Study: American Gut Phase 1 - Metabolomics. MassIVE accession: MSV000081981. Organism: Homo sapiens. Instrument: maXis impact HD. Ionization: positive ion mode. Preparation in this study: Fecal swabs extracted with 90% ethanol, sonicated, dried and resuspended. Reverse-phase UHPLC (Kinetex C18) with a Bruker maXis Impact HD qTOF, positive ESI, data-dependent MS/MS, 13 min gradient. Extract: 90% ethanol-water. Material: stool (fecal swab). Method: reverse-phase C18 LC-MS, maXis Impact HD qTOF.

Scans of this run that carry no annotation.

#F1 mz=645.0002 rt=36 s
m/e | 140.072 | 200.915 | 339.878 | 384.832 | 436.227 | 455.009 | 477.157 | 503.951 | 505.944 | 599.987 | 622.052 | 623.815 | 639.288
Int. | 55 | 71 | 81 | 55 | 94 | 84 | 55 | 65 | 74 | 100 | 100 | 65 | 65

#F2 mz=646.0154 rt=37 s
m/e | 260.044 | 274.996 | 430.144 | 445.137 | 470.994 | 477.765 | 480.750 | 544.645 | 555.057 | 597.643 | 643.835 | 644.014 | 646.020
Int. | 4 | 4 | 7 | 4 | 4 | 4 | 4 | 5 | 5 | 6 | 5 | 100 | 13

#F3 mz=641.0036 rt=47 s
m/e | 321.327 | 359.275 | 434.687 | 436.979 | 447.134 | 455.984 | 512.342 | 526.221 | 556.291 | 563.303 | 602.018 | 616.066 | 621.955 | 641.005
Int. | 38 | 51 | 40 | 40 | 40 | 51 | 56 | 42 | 40 | 47 | 100 | 38 | 47 | 60

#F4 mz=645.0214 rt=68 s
m/e | 185.092 | 195.100 | 354.283 | 472.935 | 488.740 | 494.780 | 513.005 | 539.057 | 553.225 | 568.414 | 602.000 | 602.756 | 602.834 | 645.018
Int. | 25 | 52 | 52 | 71 | 52 | 29 | 51 | 28 | 36 | 29 | 25 | 33 | 33 | 100

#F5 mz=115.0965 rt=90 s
m/e | 74.941 | 90.948 | 92.951 | 98.061 | 100.945 | 115.093
Int. | 40 | 100 | 26 | 27 | 30 | 66

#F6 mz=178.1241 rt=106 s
m/e | 84.937 | 84.960 | 119.049 | 131.002 | 150.017 | 159.944 | 159.973 | 178.125
Int. | 8 | 6 | 24 | 5 | 6 | 5 | 10 | 100

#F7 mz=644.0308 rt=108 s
m/e | 83.018 | 182.083 | 381.980 | 435.986 | 462.725 | 477.802 | 482.762 | 493.768 | 511.851 | 574.288 | 587.989 | 589.924 | 631.016 | 640.997
Int. | 71 | 86 | 77 | 69 | 86 | 71 | 69 | 69 | 100 | 80 | 91 | 89 | 89 | 100

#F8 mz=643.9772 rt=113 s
m/e | 199.104 | 207.979 | 229.926 | 234.997 | 253.017 | 355.990 | 358.363 | 370.868 | 371.963 | 463.720 | 540.937 | 552.077 | 557.905 | 602.014
Int. | 45 | 53 | 59 | 51 | 53 | 61 | 47 | 67 | 43 | 55 | 47 | 53 | 43 | 100

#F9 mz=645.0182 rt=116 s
m/e | 329.082 | 415.965 | 416.037 | 432.834 | 434.928 | 496.330 | 548.329 | 556.985 | 571.249 | 599.930 | 600.077 | 603.043 | 643.162 | 645.025
Int. | 45 | 48 | 45 | 39 | 41 | 70 | 38 | 32 | 50 | 32 | 32 | 39 | 45 | 100

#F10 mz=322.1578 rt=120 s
m/e | 186.867 | 250.952 | 264.781 | 274.971 | 275.024 | 275.078 | 280.174 | 303.068 | 303.143 | 304.147 | 305.105 | 305.152
Int. | 7 | 7 | 5 | 5 | 4 | 5 | 6 | 6 | 100 | 15 | 6 | 9

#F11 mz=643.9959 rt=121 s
m/e | 245.095 | 280.986 | 347.137 | 357.051 | 432.953 | 480.088 | 511.846 | 526.369 | 565.093 | 571.828 | 586.828 | 602.045 | 641.023 | 641.499
Int. | 50 | 86 | 52 | 74 | 48 | 55 | 50 | 52 | 48 | 50 | 57 | 57 | 57 | 100

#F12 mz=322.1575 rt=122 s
m/e | 153.063 | 159.117 | 163.006 | 199.169 | 245.936 | 246.923 | 260.051 | 261.160 | 280.916 | 303.143 | 304.145 | 306.906 | 308.857 | 322.156
Int. | 9 | 9 | 13 | 10 | 17 | 11 | 10 | 12 | 12 | 100 | 26 | 10 | 12 | 21

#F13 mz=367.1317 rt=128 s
m/e | 127.025 | 130.048 | 190.970 | 231.111 | 247.733 | 251.083 | 279.027 | 304.964 | 321.062 | 321.123 | 322.128 | 325.215 | 359.253 | 365.253
Int. | 7 | 7 | 6 | 7 | 9 | 13 | 9 | 12 | 11 | 100 | 12 | 7 | 11 | 7

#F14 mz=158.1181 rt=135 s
m/e | 76.930 | 94.945 | 97.007 | 97.064 | 101.983 | 106.993 | 112.079 | 116.976 | 122.101 | 125.004 | 128.952 | 153.001 | 153.956 | 158.121
Int. | 6 | 7 | 8 | 6 | 7 | 30 | 7 | 7 | 7 | 39 | 6 | 15 | 12 | 100

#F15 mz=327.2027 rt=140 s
m/e | 89.033 | 89.061 | 133.087 | 134.090 | 177.113 | 221.141 | 231.054 | 239.150 | 242.139 | 283.174 | 284.178 | 317.930 | 325.273 | 327.203
Int. | 4 | 75 | 100 | 10 | 32 | 11 | 3 | 6 | 4 | 16 | 3 | 3 | 3 | 88

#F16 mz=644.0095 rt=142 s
m/e | 222.028 | 285.947 | 315.162 | 341.146 | 374.342 | 453.795 | 511.673 | 529.264 | 555.045 | 573.230 | 602.016 | 607.373 | 623.123 | 644.007
Int. | 8 | 8 | 12 | 8 | 12 | 10 | 8 | 11 | 8 | 8 | 9 | 8 | 10 | 100

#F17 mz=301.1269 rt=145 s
m/e | 132.099 | 135.114 | 160.124 | 170.104 | 176.965 | 189.166 | 223.058 | 224.070 | 238.097 | 251.013 | 251.884 | 263.079 | 283.171 | 301.127
Int. | 4 | 4 | 6 | 5 | 3 | 5 | 4 | 3 | 6 | 4 | 6 | 3 | 4 | 100

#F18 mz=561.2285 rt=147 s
m/e | 261.103 | 261.141 | 318.177 | 441.068 | 446.821 | 452.051 | 453.883 | 463.250 | 481.264 | 501.060 | 512.979 | 520.699 | 521.085 | 561.230
Int. | 8 | 8 | 6 | 10 | 8 | 7 | 7 | 7 | 9 | 9 | 8 | 8 | 7 | 100

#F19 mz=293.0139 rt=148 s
m/e | 131.034 | 163.983 | 185.132 | 199.961 | 248.954 | 250.972 | 269.857 | 271.030 | 289.925 | 293.015
Int. | 8 | 8 | 6 | 5 | 5 | 8 | 5 | 4 | 6 | 100

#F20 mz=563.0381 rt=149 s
m/e | 140.019 | 157.015 | 166.944 | 195.971 | 253.998 | 293.014 | 294.016 | 295.011 | 311.025 | 407.069 | 408.984 | 445.099 | 456.239 | 474.989
Int. | 4 | 5 | 3 | 3 | 3 | 100 | 16 | 3 | 10 | 3 | 3 | 3 | 4 | 3

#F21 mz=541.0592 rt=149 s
m/e | 156.012 | 271.033 | 272.034 | 273.032 | 516.756
Int. | 57 | 100 | 12 | 13 | 2

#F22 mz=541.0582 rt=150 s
m/e | 108.045 | 116.028 | 156.013 | 157.012 | 158.005 | 271.032 | 272.036 | 273.027
Int. | 4 | 2 | 47 | 5 | 4 | 100 | 12 | 9

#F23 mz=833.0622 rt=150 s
m/e | 293.015 | 294.015 | 295.010 | 311.026 | 563.041 | 564.037
Int. | 100 | 11 | 11 | 4 | 13 | 3

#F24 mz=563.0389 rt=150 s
m/e | 156.012 | 271.032 | 272.044 | 292.973 | 293.016 | 294.019 | 295.012 | 296.016 | 311.026 | 344.996
Int. | 6 | 5 | 3 | 6 | 100 | 16 | 9 | 3 | 11 | 7

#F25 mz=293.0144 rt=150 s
m/e | 125.016 | 134.080 | 151.148 | 193.135 | 213.988 | 252.976 | 254.027 | 268.009 | 293.016
Int. | 10 | 9 | 8 | 8 | 7 | 6 | 7 | 12 | 100

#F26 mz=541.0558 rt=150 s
m/e | 92.051 | 116.028 | 156.012 | 157.012 | 271.033 | 272.035 | 273.029
Int. | 4 | 3 | 46 | 5 | 100 | 11 | 7

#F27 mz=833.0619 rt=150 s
m/e | 293.015 | 294.016 | 295.009 | 311.026 | 563.043 | 564.045
Int. | 100 | 10 | 8 | 4 | 15 | 4

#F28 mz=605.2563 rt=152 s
m/e | 261.851 | 330.996 | 345.119 | 369.156 | 406.180 | 451.075 | 457.282 | 496.809 | 507.193 | 507.299 | 526.014 | 587.254 | 588.245 | 605.255
Int. | 10 | 11 | 10 | 9 | 10 | 9 | 12 | 10 | 9 | 9 | 13 | 22 | 12 | 100

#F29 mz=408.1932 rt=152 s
m/e | 162.074 | 170.063 | 179.879 | 261.862 | 273.132 | 324.986 | 349.183 | 350.189 | 357.233 | 362.966 | 373.052 | 385.112 | 401.930 | 408.191
Int. | 7 | 9 | 6 | 5 | 5 | 6 | 77 | 28 | 7 | 5 | 7 | 6 | 5 | 100

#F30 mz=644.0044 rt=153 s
m/e | 89.064 | 205.102 | 257.920 | 285.037 | 331.960 | 378.026 | 405.027 | 440.958 | 486.068 | 540.062 | 641.000 | 641.323 | 642.226 | 644.008
Int. | 8 | 9 | 8 | 8 | 8 | 8 | 9 | 8 | 8 | 10 | 10 | 8 | 8 | 100

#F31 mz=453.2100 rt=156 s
m/e | 118.001 | 155.013 | 229.164 | 234.086 | 249.895 | 263.901 | 275.123 | 281.820 | 299.060 | 314.941 | 319.132 | 451.098 | 451.218 | 453.210
Int. | 3 | 4 | 3 | 3 | 3 | 4 | 3 | 3 | 4 | 3 | 3 | 3 | 51 | 100

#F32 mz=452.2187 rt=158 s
m/e | 149.001 | 241.004 | 393.210 | 394.214 | 395.219 | 429.989 | 452.219
Int. | 3 | 3 | 63 | 5 | 4 | 3 | 100

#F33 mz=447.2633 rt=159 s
m/e | 87.045 | 89.062 | 90.063 | 103.040 | 133.088 | 140.065 | 175.106 | 191.095 | 221.143 | 235.119 | 269.164 | 393.211 | 429.236 | 430.231
Int. | 14 | 19 | 8 | 25 | 18 | 6 | 7 | 9 | 6 | 12 | 6 | 16 | 100 | 22

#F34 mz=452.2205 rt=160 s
m/e | 80.947 | 112.039 | 126.096 | 160.029 | 243.046 | 246.996 | 287.060 | 327.057 | 368.882 | 393.211 | 395.055 | 395.368 | 450.237 | 452.219
Int. | 9 | 8 | 9 | 9 | 8 | 9 | 7 | 11 | 8 | 35 | 8 | 15 | 10 | 100

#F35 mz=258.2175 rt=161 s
m/e | 89.062 | 115.058 | 145.103 | 179.120 | 183.982 | 184.059 | 203.944 | 222.186 | 234.933 | 240.197 | 241.200 | 243.283 | 247.092
Int. | 36 | 21 | 46 | 24 | 22 | 34 | 25 | 30 | 21 | 100 | 65 | 36 | 41

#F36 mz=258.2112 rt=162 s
m/e | 89.062 | 95.087 | 139.123 | 140.065 | 147.037 | 154.946 | 156.974 | 182.066 | 189.989 | 192.004 | 205.979 | 240.194 | 241.197
Int. | 19 | 21 | 15 | 13 | 20 | 14 | 16 | 24 | 14 | 11 | 14 | 100 | 12

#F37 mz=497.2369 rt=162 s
m/e | 243.081 | 244.040 | 263.029 | 280.984 | 306.192 | 331.862 | 356.047 | 373.782 | 394.931 | 447.798 | 456.966 | 470.830 | 495.240 | 497.236
Int. | 4 | 4 | 4 | 3 | 3 | 3 | 4 | 3 | 4 | 5 | 3 | 6 | 66 | 100

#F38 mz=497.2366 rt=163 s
m/e | 84.045 | 206.985 | 257.080 | 437.239 | 438.244 | 495.241 | 497.236
Int. | 3 | 2 | 2 | 9 | 6 | 100 | 50

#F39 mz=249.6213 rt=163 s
m/e | 89.063 | 107.083 | 124.078 | 139.049 | 163.027 | 181.034 | 189.039 | 205.095 | 207.055 | 211.052 | 227.107 | 228.111 | 233.074 | 234.077
Int. | 25 | 30 | 25 | 26 | 15 | 18 | 33 | 83 | 33 | 17 | 100 | 20 | 37 | 15

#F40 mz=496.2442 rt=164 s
m/e | 245.889 | 256.201 | 366.078 | 393.208 | 396.037 | 398.800 | 419.021 | 437.239 | 438.237 | 455.146 | 496.244
Int. | 2 | 3 | 3 | 3 | 3 | 2 | 2 | 55 | 8 | 5 | 100

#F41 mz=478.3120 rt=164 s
m/e | 87.045 | 89.061 | 133.087 | 177.112 | 221.141 | 222.140 | 265.164 | 283.177 | 327.202 | 415.256 | 459.280 | 460.282 | 461.282 | 476.305
Int. | 3 | 44 | 60 | 25 | 6 | 3 | 4 | 4 | 4 | 3 | 100 | 17 | 6 | 42

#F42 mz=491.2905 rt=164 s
m/e | 87.045 | 89.062 | 103.040 | 133.088 | 147.066 | 177.110 | 191.093 | 192.097 | 221.139 | 251.151 | 437.235 | 473.257 | 474.258 | 491.284
Int. | 22 | 22 | 37 | 49 | 12 | 13 | 14 | 8 | 8 | 9 | 41 | 100 | 19 | 17

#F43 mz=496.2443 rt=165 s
m/e | 130.074 | 272.997 | 330.229 | 361.061 | 363.270 | 377.207 | 437.235 | 438.231 | 439.102 | 439.137 | 489.778 | 493.948 | 494.228 | 496.245
Int. | 4 | 4 | 4 | 4 | 4 | 5 | 44 | 6 | 4 | 4 | 4 | 4 | 5 | 100

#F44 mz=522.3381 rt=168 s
m/e | 87.045 | 89.061 | 133.087 | 134.092 | 175.097 | 177.113 | 221.142 | 309.192 | 459.280 | 503.306 | 504.308 | 505.315 | 520.332 | 522.342
Int. | 3 | 41 | 44 | 4 | 3 | 25 | 5 | 4 | 6 | 100 | 24 | 5 | 100 | 4

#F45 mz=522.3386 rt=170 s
m/e | 89.061 | 133.087 | 134.091 | 175.097 | 177.111 | 178.117 | 221.138 | 309.198 | 503.308 | 504.310 | 505.310 | 520.276 | 520.332 | 522.334
Int. | 55 | 47 | 5 | 4 | 22 | 5 | 11 | 6 | 100 | 20 | 5 | 5 | 96 | 7

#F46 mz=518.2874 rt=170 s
m/e | 87.043 | 89.061 | 103.040 | 133.087 | 175.090 | 177.114 | 191.089 | 221.142 | 279.143 | 297.150 | 363.055 | 503.303 | 503.405 | 504.308
Int. | 12 | 65 | 26 | 59 | 7 | 21 | 10 | 17 | 7 | 6 | 6 | 100 | 7 | 23

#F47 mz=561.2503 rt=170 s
m/e | 161.051 | 197.017 | 222.934 | 284.128 | 316.977 | 359.114 | 359.238 | 443.231 | 446.850 | 448.258 | 521.089 | 523.244 | 558.238 | 561.247
Int. | 10 | 6 | 6 | 8 | 7 | 9 | 8 | 6 | 7 | 8 | 9 | 7 | 8 | 100

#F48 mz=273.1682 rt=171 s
m/e | 149.044 | 171.007 | 171.050 | 177.056 | 186.922 | 190.993 | 193.046 | 196.083 | 233.093 | 234.971 | 250.937 | 271.111 | 273.169
Int. | 11 | 6 | 5 | 9 | 4 | 10 | 5 | 6 | 6 | 11 | 4 | 8 | 100

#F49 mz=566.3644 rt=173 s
m/e | 87.045 | 89.060 | 131.072 | 133.087 | 134.092 | 177.112 | 221.139 | 265.166 | 503.310 | 547.333 | 548.336 | 549.344 | 564.360 | 566.365
Int. | 3 | 25 | 3 | 27 | 3 | 17 | 5 | 3 | 3 | 69 | 14 | 5 | 100 | 6

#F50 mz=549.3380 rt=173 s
m/e | 89.060 | 131.070 | 133.087 | 175.099 | 177.113 | 178.116 | 221.140 | 265.166 | 283.170 | 309.198 | 459.280 | 503.306 | 547.335 | 549.344
Int. | 91 | 8 | 99 | 13 | 70 | 9 | 24 | 7 | 7 | 10 | 8 | 8 | 100 | 10

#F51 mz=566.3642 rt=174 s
m/e | 89.060 | 133.087 | 134.092 | 177.113 | 221.140 | 547.332 | 548.338 | 549.337 | 564.358 | 566.368
Int. | 33 | 28 | 2 | 15 | 3 | 72 | 15 | 4 | 100 | 5

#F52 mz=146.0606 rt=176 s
m/e | 118.066 | 146.057
Int. | 100 | 48

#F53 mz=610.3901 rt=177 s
m/e | 87.046 | 89.061 | 131.070 | 133.087 | 134.090 | 177.112 | 221.142 | 265.174 | 591.360 | 592.362 | 593.373 | 608.385 | 610.393
Int. | 5 | 30 | 3 | 36 | 2 | 11 | 4 | 2 | 46 | 16 | 4 | 100 | 6

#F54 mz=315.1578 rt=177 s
m/e | 81.031 | 89.061 | 102.069 | 144.078 | 145.018 | 207.064 | 217.124 | 240.106 | 243.918 | 251.079 | 277.096 | 293.145 | 307.172 | 315.157
Int. | 6 | 25 | 9 | 18 | 8 | 7 | 6 | 10 | 7 | 9 | 9 | 14 | 7 | 100

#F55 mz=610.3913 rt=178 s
m/e | 87.045 | 89.061 | 131.070 | 133.087 | 175.097 | 177.114 | 221.140 | 309.194 | 397.243 | 591.359 | 592.362 | 593.359 | 608.385 | 610.388
Int. | 4 | 30 | 2 | 34 | 2 | 17 | 6 | 3 | 2 | 43 | 18 | 3 | 100 | 8

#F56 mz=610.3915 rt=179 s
m/e | 87.047 | 89.061 | 132.077 | 133.085 | 134.087 | 177.115 | 265.160 | 297.977 | 331.789 | 353.219 | 591.359 | 592.360 | 593.372 | 608.385
Int. | 3 | 46 | 3 | 28 | 4 | 11 | 4 | 3 | 3 | 3 | 56 | 19 | 7 | 100

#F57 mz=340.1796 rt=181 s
m/e | 102.069 | 121.102 | 146.097 | 155.070 | 208.059 | 222.127 | 232.129 | 233.062 | 249.121 | 262.126 | 263.127 | 316.173 | 334.661 | 340.180
Int. | 2 | 2 | 2 | 2 | 2 | 2 | 2 | 2 | 2 | 2 | 2 | 2 | 2 | 100

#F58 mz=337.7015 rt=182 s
m/e | 89.060 | 133.089 | 144.077 | 166.090 | 177.111 | 183.077 | 188.101 | 196.085 | 251.076 | 269.900 | 301.098 | 315.158 | 329.187 | 329.277
Int. | 100 | 58 | 33 | 42 | 40 | 39 | 63 | 28 | 25 | 22 | 25 | 46 | 38 | 29

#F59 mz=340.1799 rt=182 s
m/e | 133.086 | 145.080 | 177.109 | 190.961 | 200.985 | 209.077 | 218.084 | 250.117 | 253.071 | 280.095 | 307.090 | 316.159 | 338.172 | 340.179
Int. | 2 | 2 | 2 | 3 | 2 | 3 | 2 | 3 | 2 | 2 | 3 | 3 | 6 | 100

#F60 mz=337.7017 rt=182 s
m/e | 89.059 | 122.066 | 133.087 | 144.079 | 166.089 | 174.070 | 183.080 | 188.106 | 232.131 | 251.091 | 277.102 | 294.983 | 315.157 | 321.263
Int. | 47 | 80 | 82 | 97 | 99 | 53 | 44 | 100 | 51 | 84 | 59 | 49 | 100 | 48
